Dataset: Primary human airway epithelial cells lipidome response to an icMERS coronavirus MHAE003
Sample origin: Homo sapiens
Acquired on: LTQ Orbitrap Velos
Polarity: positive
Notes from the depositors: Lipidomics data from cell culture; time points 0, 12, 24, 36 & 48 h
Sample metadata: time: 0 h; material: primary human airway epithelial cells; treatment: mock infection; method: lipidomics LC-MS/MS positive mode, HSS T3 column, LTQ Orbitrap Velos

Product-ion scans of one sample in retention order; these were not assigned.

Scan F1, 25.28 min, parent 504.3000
strong (>30%): 461.2633
medium (5-30%): 341.3047 443.2531 504.3054

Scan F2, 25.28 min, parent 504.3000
strong (>30%): 443.4489 461.4600
medium (5-30%): 486.5368
weak (<5%): 444.3893

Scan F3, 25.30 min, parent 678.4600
strong (>30%): 184.1831
medium (5-30%): 660.7380 661.7181

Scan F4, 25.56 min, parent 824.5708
strong (>30%): 227.2398 807.6901
medium (5-30%): 171.1472 227.9161 431.4181
weak (<5%): 199.2173 487.4813

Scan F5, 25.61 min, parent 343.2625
strong (>30%): 217.2272
medium (5-30%): 189.1851 217.9821 287.2661 324.6870
weak (<5%): 259.3130

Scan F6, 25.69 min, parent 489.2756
strong (>30%): 303.0781 359.1409
medium (5-30%): 319.1094 375.1721 377.1513 415.2386 433.2136 471.3022
weak (<5%): 361.1922

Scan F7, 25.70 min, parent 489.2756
strong (>30%): 433.3600 471.5084
medium (5-30%): 359.2823 415.3685 433.9903

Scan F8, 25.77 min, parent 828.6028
strong (>30%): 227.2601
medium (5-30%): 171.1450 359.4016 810.8342 811.7548
weak (<5%): 271.3164 303.3361 475.4897 489.3356 490.3407 643.7336 741.7926

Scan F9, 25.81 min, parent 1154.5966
strong (>30%): 813.7389 991.2466 1137.9108 1146.5962
medium (5-30%): 452.4166 770.9865 782.9644 860.0660 899.8977 922.9474 1003.7734 1021.9069 1055.1545 1110.1544 1111.9668 1136.8552 1138.9080 1150.4182

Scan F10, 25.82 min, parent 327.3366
strong (>30%): 95.0857 97.1011 97.9382 98.9842 109.1007 137.1342 153.0690 215.1422 231.9297 235.1810 264.1083 299.3134 309.2982 318.9420
medium (5-30%): 96.9209

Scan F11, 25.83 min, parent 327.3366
strong (>30%): 309.3237
medium (5-30%): 169.0992 175.0762 196.1687 205.1552 210.2391 215.2483 217.2540 243.2273 251.1453 253.2820 255.1171 257.2549 275.2601 284.1579
weak (<5%): 97.0671 123.0897 163.1877

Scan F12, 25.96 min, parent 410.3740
strong (>30%): 392.4261
medium (5-30%): 217.1043 350.4305 393.4418
